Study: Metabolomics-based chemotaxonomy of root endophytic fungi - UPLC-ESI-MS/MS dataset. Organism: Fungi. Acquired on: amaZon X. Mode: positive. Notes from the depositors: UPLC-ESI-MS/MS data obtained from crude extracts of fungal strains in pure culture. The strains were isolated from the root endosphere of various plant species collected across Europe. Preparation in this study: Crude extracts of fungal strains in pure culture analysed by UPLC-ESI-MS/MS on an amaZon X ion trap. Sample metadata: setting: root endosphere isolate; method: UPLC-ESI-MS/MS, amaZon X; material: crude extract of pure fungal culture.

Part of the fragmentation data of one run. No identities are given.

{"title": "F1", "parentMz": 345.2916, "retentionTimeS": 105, "peak_list": [[187.135,162],[189.135,159],[191.175,210],[235.107,162],[237.099,107],[253.110,137],[267.128,137],[277.143,115],[285.160,105],[295.158,709],[296.139,253],[313.154,481],[327.170,999],[328.149,225]]}

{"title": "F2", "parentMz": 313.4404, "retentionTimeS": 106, "peak_list": [[109.121,720],[123.143,331],[151.135,294],[172.162,433],[191.210,350],[251.040,420],[253.022,463],[257.257,490],[267.199,540],[278.210,340],[283.110,395],[294.112,602],[295.119,999],[295.975,342]]}

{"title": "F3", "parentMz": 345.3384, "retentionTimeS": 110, "peak_list": [[159.045,89],[189.146,210],[201.140,100],[235.126,142],[237.095,90],[253.084,77],[267.186,143],[277.132,121],[285.267,96],[295.161,673],[296.149,155],[313.165,501],[327.182,999],[328.158,239]]}

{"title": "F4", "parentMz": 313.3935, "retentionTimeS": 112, "peak_list": [[109.134,591],[111.140,379],[123.035,999],[138.055,395],[151.089,667],[171.214,593],[173.137,689],[255.803,425],[257.243,633],[293.818,500],[295.057,862],[296.290,581],[297.137,392],[311.210,371]]}

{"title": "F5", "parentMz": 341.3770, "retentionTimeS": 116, "peak_list": [[138.123,385],[205.051,249],[232.960,380],[253.968,238],[268.084,273],[282.222,912],[300.678,230],[309.098,301],[310.838,209],[312.219,999],[322.282,467],[325.048,477],[337.115,209],[338.940,233]]}

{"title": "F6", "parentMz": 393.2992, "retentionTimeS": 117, "peak_list": [[134.094,335],[148.961,159],[227.202,165],[251.096,216],[267.048,193],[268.078,999],[269.174,329],[309.108,210],[322.217,167],[323.220,264],[335.265,155],[374.052,269],[375.070,206],[376.226,308]]}

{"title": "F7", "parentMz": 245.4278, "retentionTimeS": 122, "peak_list": [[120.033,413],[149.172,56],[163.053,91],[184.946,52],[199.960,108],[202.004,51],[203.762,59],[212.020,999],[213.044,71],[217.109,500],[226.019,136],[226.981,57],[227.848,84],[228.087,44]]}

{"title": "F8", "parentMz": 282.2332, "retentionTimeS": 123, "peak_list": [[125.096,175],[137.060,242],[149.103,430],[153.067,154],[163.089,175],[180.017,433],[205.017,272],[245.186,253],[247.194,999],[248.036,216],[249.052,324],[263.146,777],[264.026,201],[265.190,799]]}

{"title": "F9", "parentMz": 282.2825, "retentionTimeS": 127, "peak_list": [[135.149,172],[137.067,416],[179.994,198],[196.011,175],[205.067,232],[245.243,305],[247.240,999],[249.049,314],[250.012,190],[263.112,880],[263.272,196],[264.193,304],[265.230,887],[266.234,227]]}

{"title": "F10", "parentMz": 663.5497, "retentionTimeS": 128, "peak_list": [[495.268,335],[496.185,147],[497.302,56],[551.267,999],[552.219,388],[553.307,59],[602.094,56],[604.498,63],[607.273,879],[608.292,267],[625.974,73],[626.753,80],[628.896,48],[644.782,50]]}

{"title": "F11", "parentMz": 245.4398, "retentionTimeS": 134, "peak_list": [[119.999,237],[120.160,184],[123.897,116],[129.991,82],[175.162,85],[185.101,121],[203.207,111],[211.954,145],[217.052,999],[226.922,156],[227.867,260],[228.763,82],[229.056,125],[236.991,73]]}

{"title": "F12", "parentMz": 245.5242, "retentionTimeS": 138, "peak_list": [[102.085,106],[120.063,999],[145.147,120],[150.084,97],[185.027,154],[209.077,91],[211.977,219],[217.055,414],[224.867,221],[227.046,274],[227.849,321],[229.070,261],[229.928,87],[243.999,103]]}

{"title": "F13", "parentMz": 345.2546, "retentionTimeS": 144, "peak_list": [[187.137,139],[189.170,182],[191.135,156],[201.117,105],[203.114,121],[235.079,117],[253.072,117],[267.143,122],[295.138,831],[296.108,145],[313.131,499],[325.217,115],[327.210,999],[328.166,198]]}

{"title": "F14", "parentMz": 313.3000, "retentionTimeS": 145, "peak_list": [[125.119,515],[166.834,569],[179.147,393],[205.868,411],[237.135,368],[257.195,783],[258.085,367],[279.203,405],[293.183,415],[294.045,428],[295.118,999],[296.227,563],[297.134,550],[302.022,367]]}

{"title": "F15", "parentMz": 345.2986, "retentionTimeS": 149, "peak_list": [[189.074,170],[191.152,146],[235.118,126],[237.119,129],[253.105,90],[263.180,81],[267.172,125],[277.134,166],[295.140,706],[296.171,224],[313.153,474],[314.210,90],[327.170,999],[328.077,177]]}

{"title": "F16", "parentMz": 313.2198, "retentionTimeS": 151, "peak_list": [[109.065,343],[123.140,313],[124.964,263],[161.053,280],[167.155,345],[239.232,299],[250.982,312],[257.194,792],[279.982,270],[293.138,999],[294.040,384],[295.100,947],[295.932,383],[297.244,274]]}

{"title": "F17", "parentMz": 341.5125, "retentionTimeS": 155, "peak_list": [[121.053,338],[191.000,296],[282.257,605],[285.178,560],[297.991,360],[300.039,384],[300.882,486],[307.056,985],[309.092,543],[312.130,384],[322.097,774],[323.089,460],[324.097,999],[326.177,527]]}

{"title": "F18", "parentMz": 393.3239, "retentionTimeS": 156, "peak_list": [[134.066,119],[211.115,166],[251.067,126],[267.102,191],[268.142,999],[269.132,420],[291.078,114],[322.171,284],[323.254,106],[334.109,131],[335.109,194],[375.174,232],[376.200,206],[377.059,94]]}

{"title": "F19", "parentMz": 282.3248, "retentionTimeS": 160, "peak_list": [[125.079,133],[133.116,141],[139.052,181],[149.103,271],[163.107,130],[177.060,119],[221.069,153],[245.225,218],[247.167,639],[248.935,155],[249.158,169],[263.164,796],[265.183,999],[266.238,171]]}

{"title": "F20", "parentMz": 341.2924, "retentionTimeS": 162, "peak_list": [[124.011,487],[217.116,641],[229.047,723],[265.197,576],[281.123,678],[285.243,417],[307.077,999],[312.092,626],[318.792,440],[321.938,530],[323.034,635],[323.254,778],[325.237,478],[328.060,471]]}

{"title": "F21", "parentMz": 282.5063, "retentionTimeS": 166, "peak_list": [[111.114,160],[135.064,129],[136.049,131],[149.150,155],[177.130,136],[219.215,126],[221.132,136],[247.172,944],[248.188,176],[249.022,235],[262.999,221],[263.221,399],[265.193,999],[266.161,212]]}

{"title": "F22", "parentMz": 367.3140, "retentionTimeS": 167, "peak_list": [[111.135,392],[177.026,999],[190.116,566],[229.272,343],[235.928,313],[308.028,409],[311.273,619],[312.275,358],[330.143,316],[339.272,502],[348.014,427],[348.221,437],[349.125,328],[349.301,388]]}

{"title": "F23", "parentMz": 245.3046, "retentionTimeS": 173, "peak_list": [[120.056,999],[145.012,155],[159.082,148],[161.069,155],[165.080,96],[173.089,274],[183.056,220],[189.184,111],[203.824,260],[217.095,796],[224.965,405],[227.002,100],[227.864,134],[228.995,347]]}

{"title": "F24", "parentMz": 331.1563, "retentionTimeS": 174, "peak_list": [[230.148,49],[237.142,42],[257.132,43],[295.139,217],[296.109,49],[311.135,117],[312.085,75],[313.238,999],[314.152,162]]}

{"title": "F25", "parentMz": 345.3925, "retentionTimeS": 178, "peak_list": [[189.091,140],[191.122,109],[201.123,91],[203.124,121],[253.091,96],[277.136,127],[295.170,642],[296.219,204],[299.197,85],[309.176,98],[313.183,429],[314.232,118],[327.180,999],[328.212,270]]}

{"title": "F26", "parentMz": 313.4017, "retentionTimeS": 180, "peak_list": [[109.103,370],[137.071,433],[145.059,774],[176.960,999],[177.099,324],[188.018,620],[239.035,270],[253.234,295],[254.102,407],[282.109,245],[293.963,297],[294.303,245],[295.284,798],[297.270,224]]}

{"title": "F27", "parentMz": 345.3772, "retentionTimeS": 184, "peak_list": [[189.151,193],[191.121,123],[201.048,98],[235.133,139],[237.053,94],[267.157,96],[277.193,161],[285.151,125],[295.175,699],[296.130,141],[313.141,465],[314.196,98],[327.182,999],[328.159,260]]}

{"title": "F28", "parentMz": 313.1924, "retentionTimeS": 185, "peak_list": [[109.091,154],[136.080,88],[145.042,493],[146.017,77],[177.024,999],[178.026,121],[187.981,412],[188.996,87],[239.148,96],[264.866,82],[293.117,352],[294.000,126],[295.118,219],[296.093,139]]}

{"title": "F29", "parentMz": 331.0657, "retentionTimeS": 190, "peak_list": [[165.062,51],[187.087,66],[189.085,51],[201.010,44],[295.142,122],[311.173,159],[312.057,79],[313.229,999],[314.144,73]]}

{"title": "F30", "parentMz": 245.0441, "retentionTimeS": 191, "peak_list": [[120.041,865],[135.101,196],[159.024,452],[160.003,499],[172.084,283],[172.904,371],[181.027,491],[183.029,313],[187.139,245],[197.016,419],[217.002,999],[225.137,469],[226.199,263],[227.834,190]]}

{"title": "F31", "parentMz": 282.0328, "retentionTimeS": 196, "peak_list": [[135.170,429],[137.165,232],[149.036,190],[177.154,177],[180.041,542],[221.018,225],[221.913,189],[245.013,187],[247.205,641],[262.110,300],[263.118,913],[264.142,249],[265.144,999],[265.295,203]]}

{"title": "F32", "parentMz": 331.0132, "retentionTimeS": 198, "peak_list": [[164.911,43],[187.149,44],[189.141,45],[237.144,52],[269.197,46],[273.231,49],[277.072,44],[295.121,206],[296.157,52],[311.126,158],[312.131,92],[313.201,999],[313.357,99],[314.114,96]]}

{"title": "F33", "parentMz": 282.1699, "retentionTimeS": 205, "peak_list": [[121.084,197],[151.169,215],[177.134,200],[179.993,288],[181.068,232],[205.071,270],[244.183,218],[245.173,556],[247.184,999],[249.116,365],[262.059,445],[263.166,749],[264.106,329],[265.224,970]]}

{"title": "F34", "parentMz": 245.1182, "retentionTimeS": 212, "peak_list": [[120.027,671],[155.081,734],[167.058,563],[174.994,213],[183.018,270],[184.971,999],[196.993,235],[198.025,416],[208.084,245],[212.907,201],[216.895,201],[217.201,309],[226.089,845],[226.994,481]]}

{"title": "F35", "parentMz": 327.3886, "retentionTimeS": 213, "peak_list": [[133.056,999],[176.947,136],[200.022,105],[214.079,108],[221.081,139],[238.992,191],[259.053,99],[266.053,147],[281.925,125],[283.147,184],[295.144,135],[304.897,140],[308.019,137],[309.106,337]]}

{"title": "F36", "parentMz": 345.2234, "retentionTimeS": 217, "peak_list": [[157.120,64],[189.152,117],[191.094,74],[235.062,65],[253.129,73],[277.196,83],[295.159,433],[296.137,115],[307.100,97],[309.219,68],[313.208,312],[314.175,84],[327.182,999],[328.159,208]]}

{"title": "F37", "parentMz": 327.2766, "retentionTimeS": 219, "peak_list": [[113.068,313],[133.158,999],[139.066,356],[163.094,427],[177.095,592],[206.206,322],[265.093,353],[267.224,390],[295.189,460],[296.133,432],[307.129,424],[308.052,879],[309.118,493],[310.106,426]]}

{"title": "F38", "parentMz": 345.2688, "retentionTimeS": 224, "peak_list": [[187.094,80],[189.143,151],[191.093,136],[237.114,76],[253.146,89],[271.172,73],[277.166,103],[295.154,555],[296.144,137],[313.151,314],[314.196,77],[325.167,78],[327.156,999],[328.121,212]]}

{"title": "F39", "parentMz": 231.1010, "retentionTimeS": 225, "peak_list": [[115.003,68],[181.053,84],[184.014,71],[196.005,132],[201.024,140],[212.990,999]]}

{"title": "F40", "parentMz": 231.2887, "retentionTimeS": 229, "peak_list": [[101.055,58],[128.973,77],[140.147,60],[168.868,79],[172.173,91],[181.034,291],[182.007,163],[184.920,135],[195.990,90],[197.022,68],[201.068,81],[211.038,237],[212.081,83],[213.027,999]]}

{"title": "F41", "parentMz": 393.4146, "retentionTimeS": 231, "peak_list": [[134.169,227],[267.105,272],[268.129,999],[269.141,390],[322.296,286],[331.146,195],[347.174,175],[348.055,177],[349.912,166],[355.077,170],[364.120,164],[374.066,346],[375.249,530],[376.190,553]]}

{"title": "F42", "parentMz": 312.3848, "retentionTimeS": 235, "peak_list": [[117.087,56],[145.029,601],[146.027,80],[175.034,47],[177.027,999],[178.044,101],[187.987,551],[188.983,62]]}

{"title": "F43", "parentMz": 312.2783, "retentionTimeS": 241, "peak_list": [[117.032,53],[145.039,707],[146.054,89],[175.057,66],[177.026,999],[177.944,59],[187.977,566],[267.038,45],[292.056,54],[293.007,154],[294.064,45],[295.038,127]]}

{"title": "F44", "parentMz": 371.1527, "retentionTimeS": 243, "peak_list": [[133.023,318],[177.027,309],[307.093,691],[308.069,211],[310.037,289],[324.086,999],[326.160,265],[327.048,255],[351.166,650],[352.048,393],[353.040,343],[354.093,540],[354.294,221],[355.138,384]]}

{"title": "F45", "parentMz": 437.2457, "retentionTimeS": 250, "peak_list": [[280.942,227],[324.159,393],[349.165,291],[373.064,311],[377.026,378],[393.117,481],[404.059,384],[407.146,315],[414.340,352],[417.131,785],[417.786,470],[418.179,999],[419.103,815],[420.051,858]]}

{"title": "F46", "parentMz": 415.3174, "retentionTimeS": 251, "peak_list": [[133.084,999],[177.059,618],[221.040,225],[283.018,65],[309.096,132],[327.164,375],[354.889,61],[368.091,66],[371.151,321],[372.125,64],[395.213,70],[396.055,64],[397.034,186],[397.216,59]]}

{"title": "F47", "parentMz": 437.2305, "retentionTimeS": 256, "peak_list": [[235.971,999],[272.011,376],[352.851,237],[354.991,284],[375.040,297],[375.970,222],[378.048,399],[402.934,217],[404.055,250],[407.078,400],[417.181,214],[418.115,907],[419.160,925],[420.202,424]]}

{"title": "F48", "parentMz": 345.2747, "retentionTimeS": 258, "peak_list": [[189.118,186],[191.130,178],[235.103,131],[237.091,173],[277.200,197],[295.155,730],[296.190,125],[309.078,108],[312.118,322],[313.144,424],[325.144,144],[326.185,152],[327.180,999],[328.202,152]]}

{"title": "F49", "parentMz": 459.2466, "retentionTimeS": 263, "peak_list": [[133.057,999],[177.016,895],[221.031,228],[239.123,212],[265.094,236],[283.105,224],[353.110,220],[371.190,536],[395.086,170],[415.166,559],[439.210,334],[440.169,275],[441.173,224],[442.046,194]]}

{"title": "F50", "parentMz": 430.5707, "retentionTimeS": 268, "peak_list": [[193.058,236],[207.075,559],[234.118,897],[235.108,340],[267.140,999],[296.087,358],[327.090,344],[394.188,226],[398.268,877],[399.232,332],[410.979,228],[412.268,926],[413.271,372],[415.181,407]]}

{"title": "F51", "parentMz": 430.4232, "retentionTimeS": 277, "peak_list": [[191.018,316],[300.046,253],[310.115,244],[369.002,836],[369.996,223],[371.040,547],[382.971,345],[394.207,511],[396.957,256],[399.834,226],[411.097,700],[412.162,981],[413.015,999],[422.491,334]]}

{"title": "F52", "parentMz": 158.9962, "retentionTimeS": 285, "peak_list": [[106.990,895],[116.022,241],[116.928,440],[139.016,999],[140.990,145]]}

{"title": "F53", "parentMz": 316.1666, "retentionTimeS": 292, "peak_list": [[138.104,49],[164.083,92],[165.032,140],[182.023,999],[183.084,60],[236.121,253],[280.049,82]]}

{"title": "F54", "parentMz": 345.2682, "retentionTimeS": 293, "peak_list": [[189.118,175],[191.095,117],[199.096,95],[201.100,109],[203.098,111],[285.130,158],[295.150,594],[296.113,84],[309.156,103],[313.148,478],[325.182,177],[326.077,171],[327.154,999],[328.094,134]]}

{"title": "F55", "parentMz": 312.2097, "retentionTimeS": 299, "peak_list": [[117.069,175],[120.979,93],[137.012,77],[143.047,99],[145.023,999],[146.045,78],[162.003,146],[177.016,851],[188.028,318],[217.984,302],[268.060,86],[279.091,69],[294.061,112],[295.179,107]]}

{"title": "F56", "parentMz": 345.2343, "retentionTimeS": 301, "peak_list": [[191.146,155],[208.015,84],[211.076,99],[267.142,173],[271.127,82],[277.164,83],[295.156,641],[307.084,84],[311.158,148],[313.176,437],[325.080,232],[326.044,298],[327.180,999],[328.080,96]]}

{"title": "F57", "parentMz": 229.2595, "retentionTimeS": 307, "peak_list": [[105.053,171],[148.959,325],[154.838,705],[166.897,536],[177.930,231],[181.022,999],[182.050,578],[185.067,917],[185.992,219],[199.053,201],[202.990,454],[209.061,675],[210.083,264],[213.960,319]]}

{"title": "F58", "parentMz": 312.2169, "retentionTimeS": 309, "peak_list": [[130.015,342],[144.969,473],[184.972,303],[217.991,390],[236.075,311],[252.004,293],[278.053,315],[280.020,831],[280.200,413],[292.111,507],[293.014,999],[294.996,436],[296.056,510],[310.319,265]]}

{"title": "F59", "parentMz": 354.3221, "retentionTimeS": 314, "peak_list": [[204.945,306],[207.948,999],[222.979,248],[225.972,325],[236.022,209],[249.129,287],[289.021,207],[292.025,766],[307.112,669],[318.111,201],[322.166,294],[335.043,298],[336.153,599],[337.102,555]]}

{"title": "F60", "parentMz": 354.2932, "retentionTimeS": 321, "peak_list": [[207.953,796],[210.093,333],[222.950,260],[253.021,399],[292.025,432],[305.114,559],[306.034,292],[307.143,414],[319.082,336],[322.089,295],[334.131,862],[335.135,648],[336.029,999],[337.098,644]]}

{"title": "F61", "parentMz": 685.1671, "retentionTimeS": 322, "peak_list": [[352.119,61],[354.113,999],[355.141,319],[398.115,76],[400.030,54],[489.223,51],[621.036,44],[622.012,55],[635.327,47],[637.953,66],[648.918,79],[649.827,51],[650.127,107],[666.121,67]]}

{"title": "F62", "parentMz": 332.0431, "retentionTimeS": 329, "peak_list": [[180.041,206],[204.028,125],[237.981,85],[271.067,102],[283.048,99],[284.073,118],[285.078,82],[294.101,279],[295.190,251],[296.088,974],[312.086,607],[313.139,999],[313.969,123],[314.217,91]]}

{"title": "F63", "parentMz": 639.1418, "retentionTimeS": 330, "peak_list": [[270.106,220],[308.095,165],[339.118,153],[485.977,175],[576.016,182],[578.135,177],[603.040,192],[604.051,177],[607.005,162],[619.185,199],[619.996,328],[620.194,343],[621.157,999],[622.114,543]]}

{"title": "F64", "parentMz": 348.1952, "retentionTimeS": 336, "peak_list": [[141.058,144],[151.999,274],[169.991,769],[181.980,301],[188.049,105],[196.032,109],[212.989,127],[229.987,999],[231.004,78],[296.129,137],[328.140,134],[329.270,178],[330.066,608],[331.043,71]]}

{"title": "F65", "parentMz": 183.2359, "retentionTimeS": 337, "peak_list": [[107.078,49],[121.088,651],[123.006,74],[125.114,193],[139.079,999],[147.079,92],[163.107,88],[164.163,42],[165.082,145]]}

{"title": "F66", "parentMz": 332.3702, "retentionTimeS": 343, "peak_list": [[182.025,77],[214.030,999],[214.995,72],[267.025,47],[282.138,49],[285.047,200],[296.128,50],[300.074,416],[301.126,70],[313.270,117],[314.049,898],[315.060,113]]}

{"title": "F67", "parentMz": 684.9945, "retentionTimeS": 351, "peak_list": [[338.102,875],[354.116,999],[364.911,264],[368.175,424],[370.097,349],[382.949,519],[410.966,254],[427.942,349],[539.041,521],[539.998,226],[621.081,260],[665.234,214],[666.054,265],[667.220,280]]}

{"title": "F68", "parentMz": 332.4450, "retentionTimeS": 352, "peak_list": [[126.086,65],[167.025,67],[181.985,99],[196.068,116],[197.051,198],[214.005,553],[223.129,64],[272.042,82],[285.042,169],[295.136,197],[296.109,153],[300.047,300],[313.160,450],[314.079,999]]}

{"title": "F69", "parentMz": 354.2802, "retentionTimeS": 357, "peak_list": [[150.978,453],[151.959,69],[178.900,145],[208.010,252],[209.014,49],[308.011,149],[336.070,999],[337.096,168]]}

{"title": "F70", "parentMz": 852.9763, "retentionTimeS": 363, "peak_list": [[398.350,264],[399.350,71],[706.433,999],[706.609,75],[707.362,523],[708.423,139]]}

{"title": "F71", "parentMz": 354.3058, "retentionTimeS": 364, "peak_list": [[150.954,251],[178.954,104],[204.933,44],[207.952,225],[236.142,43],[307.992,98],[334.071,46],[335.067,95],[336.088,999],[337.039,145]]}

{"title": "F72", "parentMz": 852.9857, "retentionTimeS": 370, "peak_list": [[398.319,244],[399.338,79],[706.427,999],[707.401,460],[708.369,110]]}

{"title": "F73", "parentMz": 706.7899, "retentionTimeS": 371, "peak_list": [[366.271,66],[380.304,90],[398.337,487],[399.305,195],[560.348,999],[561.350,465],[562.327,131],[669.157,113]]}

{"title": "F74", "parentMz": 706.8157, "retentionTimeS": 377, "peak_list": [[380.338,105],[391.177,47],[398.349,546],[399.348,124],[560.320,999],[561.291,398],[562.375,91],[669.165,95],[669.931,41],[670.981,54],[672.210,41],[688.103,103]]}

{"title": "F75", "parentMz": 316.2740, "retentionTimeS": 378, "peak_list": [[151.007,87],[166.067,53],[180.045,140],[198.034,319],[214.110,49],[251.109,41],[264.069,59],[269.076,911],[280.119,81],[296.073,110],[297.116,121],[297.687,167],[298.076,999],[299.125,43]]}

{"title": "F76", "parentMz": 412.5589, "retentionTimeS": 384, "peak_list": [[157.068,186],[283.119,264],[284.118,229],[285.137,233],[321.086,167],[330.147,188],[367.107,200],[381.039,824],[385.193,239],[393.151,999],[394.215,971],[395.177,839],[396.335,499],[397.203,210]]}

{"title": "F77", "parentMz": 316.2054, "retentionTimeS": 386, "peak_list": [[161.977,826],[170.202,103],[191.960,999],[197.974,180],[211.984,94],[268.088,97],[269.049,566],[270.081,161],[285.005,176],[296.126,283],[297.123,465],[297.682,128],[298.101,767],[299.143,170]]}

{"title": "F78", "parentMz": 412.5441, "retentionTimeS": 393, "peak_list": [[150.038,999],[173.064,542],[211.266,346],[250.107,583],[267.070,351],[278.151,426],[359.228,295],[372.061,285],[380.991,266],[393.006,291],[394.282,392],[395.161,434],[396.312,508],[397.203,924]]}

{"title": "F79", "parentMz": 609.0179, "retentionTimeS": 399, "peak_list": [[316.082,835],[317.052,265],[340.101,221],[545.122,222],[547.192,314],[564.167,311],[571.132,927],[572.186,570],[573.130,574],[574.184,284],[577.164,301],[589.261,999],[590.273,435],[591.193,597]]}

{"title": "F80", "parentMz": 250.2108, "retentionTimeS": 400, "peak_list": [[138.015,240],[150.022,999],[152.044,140],[165.986,43],[190.031,54],[232.074,82]]}

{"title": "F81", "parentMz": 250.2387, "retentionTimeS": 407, "peak_list": [[137.996,469],[150.079,999],[151.047,98],[152.073,190],[186.147,70],[194.031,122],[202.947,85],[204.078,91],[205.016,97],[207.192,74],[207.952,76],[229.984,106],[231.093,240],[232.117,159]]}

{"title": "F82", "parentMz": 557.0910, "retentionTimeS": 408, "peak_list": [[261.118,459],[290.096,395],[318.089,263],[341.089,454],[367.089,259],[385.120,690],[487.118,430],[497.181,258],[523.191,305],[537.123,415],[538.026,545],[538.255,294],[539.211,999],[540.209,481]]}

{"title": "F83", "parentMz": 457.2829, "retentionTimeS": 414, "peak_list": [[323.089,98],[327.109,203],[357.179,104],[403.138,97],[407.216,102],[419.224,224],[420.191,122],[421.235,268],[422.210,190],[437.214,471],[438.185,310],[439.227,999],[440.208,363],[441.215,115]]}

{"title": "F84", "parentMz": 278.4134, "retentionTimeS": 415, "peak_list": [[172.169,206],[187.090,209],[189.986,273],[200.027,433],[203.087,190],[204.088,316],[205.061,539],[217.167,185],[218.088,335],[228.101,557],[229.019,559],[246.056,627],[247.065,999],[259.103,176]]}

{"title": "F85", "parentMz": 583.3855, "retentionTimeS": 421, "peak_list": [[198.069,116],[250.133,131],[288.094,114],[298.111,999],[299.048,155],[316.119,831],[317.096,216],[447.167,153],[448.206,92],[465.147,618],[467.169,130],[564.215,102],[564.569,85],[565.184,549]]}

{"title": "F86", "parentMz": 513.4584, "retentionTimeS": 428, "peak_list": [[317.089,161],[329.115,43],[387.161,999],[388.170,226],[443.168,128],[455.137,52]]}

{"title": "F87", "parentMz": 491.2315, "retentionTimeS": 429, "peak_list": [[329.135,57],[347.188,999],[348.153,204],[365.204,192],[366.224,44],[475.240,41]]}

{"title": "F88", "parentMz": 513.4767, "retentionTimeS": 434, "peak_list": [[317.111,178],[327.197,66],[386.144,72],[387.175,999],[388.189,297],[403.240,73],[443.139,132],[454.202,98],[478.102,73],[483.221,89],[494.192,153],[495.139,296],[496.169,139],[497.235,102]]}

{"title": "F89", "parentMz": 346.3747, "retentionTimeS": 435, "peak_list": [[156.090,94],[158.095,156],[159.143,50],[185.041,113],[202.025,999],[203.029,536],[204.035,87],[219.983,52],[295.177,96],[327.221,164],[328.244,105],[329.062,908],[330.075,115]]}

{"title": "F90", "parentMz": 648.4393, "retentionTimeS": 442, "peak_list": [[310.890,77],[311.932,44],[334.927,134],[348.836,40],[351.864,49],[361.891,53],[365.013,164],[391.932,999],[392.940,278],[393.899,69]]}

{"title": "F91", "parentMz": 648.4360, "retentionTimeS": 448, "peak_list": [[311.921,54],[321.950,54],[334.006,44],[334.897,268],[335.981,43],[360.936,44],[361.905,144],[362.903,83],[364.949,170],[366.043,41],[391.934,999],[392.939,305],[393.965,62],[617.102,40]]}
